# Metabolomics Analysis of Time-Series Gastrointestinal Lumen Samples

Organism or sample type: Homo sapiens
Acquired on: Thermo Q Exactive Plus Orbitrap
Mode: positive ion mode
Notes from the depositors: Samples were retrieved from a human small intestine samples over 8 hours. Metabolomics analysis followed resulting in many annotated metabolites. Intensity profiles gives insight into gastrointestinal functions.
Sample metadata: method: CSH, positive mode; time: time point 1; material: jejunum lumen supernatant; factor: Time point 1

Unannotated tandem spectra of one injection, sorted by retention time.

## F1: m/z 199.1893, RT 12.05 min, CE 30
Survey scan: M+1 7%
<peaks>
74.0968 ... 1
199.1894 ... 100
</peaks>

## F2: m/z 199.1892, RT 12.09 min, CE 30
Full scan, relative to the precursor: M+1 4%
<peaks>
74.0965 ... 1
83.0856 ... 1
199.1894 ... 100
</peaks>

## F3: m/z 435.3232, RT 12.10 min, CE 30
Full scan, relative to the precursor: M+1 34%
<peaks>
132.8589 ... 50
182.8174 ... 50
200.9446 ... 100
373.3954 ... 55
</peaks>

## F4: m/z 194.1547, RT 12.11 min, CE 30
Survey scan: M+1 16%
<peaks>
98.0601 ... 1
194.1545 ... 100
</peaks>

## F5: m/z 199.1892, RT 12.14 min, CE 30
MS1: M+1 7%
<peaks>
74.0965 ... 1
83.0856 ... 1
100.0759 ... 1
199.1893 ... 100
</peaks>

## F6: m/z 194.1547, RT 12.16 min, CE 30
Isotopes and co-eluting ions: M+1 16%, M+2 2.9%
<peaks>
98.0603 ... 1
194.1546 ... 100
</peaks>

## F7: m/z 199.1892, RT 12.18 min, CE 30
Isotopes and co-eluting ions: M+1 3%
<peaks>
74.0965 ... 1
80.9482 ... 1
83.0858 ... 1
84.0891 ... 1
111.1171 ... 1
199.1893 ... 100
</peaks>

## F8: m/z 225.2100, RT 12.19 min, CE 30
<peaks>
88.1124 ... 18
100.1127 ... 5
102.1281 ... 100
</peaks>

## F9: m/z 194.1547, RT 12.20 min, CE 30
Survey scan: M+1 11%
<peaks>
98.0602 ... 1
194.1546 ... 100
</peaks>

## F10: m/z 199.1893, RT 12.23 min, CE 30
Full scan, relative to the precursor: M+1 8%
<peaks>
74.0965 ... 1
80.9480 ... 1
83.0858 ... 1
199.1894 ... 100
</peaks>

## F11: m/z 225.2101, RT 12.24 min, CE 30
<peaks>
88.1124 ... 16
100.1123 ... 5
102.1281 ... 100
</peaks>

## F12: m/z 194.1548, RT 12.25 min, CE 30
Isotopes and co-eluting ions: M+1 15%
<peaks>
194.0096 ... 1
194.1127 ... 1
194.1221 ... 1
194.1546 ... 100
194.2088 ... 1
</peaks>

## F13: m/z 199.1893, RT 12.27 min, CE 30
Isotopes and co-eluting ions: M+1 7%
<peaks>
74.0966 ... 1
83.0857 ... 1
199.1894 ... 100
</peaks>

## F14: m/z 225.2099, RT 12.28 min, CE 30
<peaks>
88.1124 ... 17
100.1123 ... 5
102.1281 ... 100
</peaks>

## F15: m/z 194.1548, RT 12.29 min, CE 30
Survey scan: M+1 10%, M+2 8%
<peaks>
98.0602 ... 1
194.1547 ... 100
</peaks>

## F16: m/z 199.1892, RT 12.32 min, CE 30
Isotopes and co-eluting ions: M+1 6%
<peaks>
74.0965 ... 1
80.9482 ... 1
83.0862 ... 1
111.1174 ... 1
199.1894 ... 100
</peaks>

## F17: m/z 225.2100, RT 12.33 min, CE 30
<peaks>
88.1123 ... 15
100.1124 ... 5
102.1281 ... 100
</peaks>

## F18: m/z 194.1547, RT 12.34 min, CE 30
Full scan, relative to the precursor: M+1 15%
<peaks>
98.0604 ... 1
194.1547 ... 100
</peaks>

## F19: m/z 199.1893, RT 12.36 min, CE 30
<peaks>
74.0966 ... 1
80.9480 ... 1
111.1172 ... 1
199.1893 ... 100
</peaks>

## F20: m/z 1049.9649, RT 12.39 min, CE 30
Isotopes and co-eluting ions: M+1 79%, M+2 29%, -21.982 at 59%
<peaks>
304.1850 ... 1
637.6278 ... 9
681.6172 ... 7
1049.9644 ... 100
</peaks>

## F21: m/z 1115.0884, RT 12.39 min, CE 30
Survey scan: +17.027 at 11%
<peaks>
71.0858 ... 2
88.1124 ... 100
</peaks>

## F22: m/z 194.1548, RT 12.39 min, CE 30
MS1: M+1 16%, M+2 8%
<peaks>
98.0604 ... 1
194.1547 ... 100
</peaks>

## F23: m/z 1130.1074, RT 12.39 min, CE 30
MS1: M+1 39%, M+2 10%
<peaks>
85.1015 ... 5
102.1281 ... 100
103.1314 ... 8
</peaks>

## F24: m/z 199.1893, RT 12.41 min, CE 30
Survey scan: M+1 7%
<peaks>
74.0965 ... 1
100.0758 ... 1
111.1169 ... 1
199.1894 ... 100
</peaks>

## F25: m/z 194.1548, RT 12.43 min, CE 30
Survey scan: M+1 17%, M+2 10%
<peaks>
98.0604 ... 1
194.1546 ... 100
</peaks>

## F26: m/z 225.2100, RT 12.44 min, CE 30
<peaks>
88.1124 ... 18
100.1124 ... 5
102.1280 ... 100
</peaks>

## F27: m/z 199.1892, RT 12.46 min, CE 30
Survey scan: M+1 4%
<peaks>
74.0965 ... 1
199.1892 ... 100
</peaks>

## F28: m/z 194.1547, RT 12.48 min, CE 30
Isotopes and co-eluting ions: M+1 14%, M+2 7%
<peaks>
98.0604 ... 1
194.1547 ... 100
</peaks>

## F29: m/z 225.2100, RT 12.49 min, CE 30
<peaks>
88.1123 ... 17
100.1127 ... 5
102.1281 ... 100
</peaks>

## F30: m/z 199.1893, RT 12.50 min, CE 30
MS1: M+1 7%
<peaks>
74.0964 ... 1
83.0855 ... 1
111.1176 ... 1
199.1893 ... 100
</peaks>
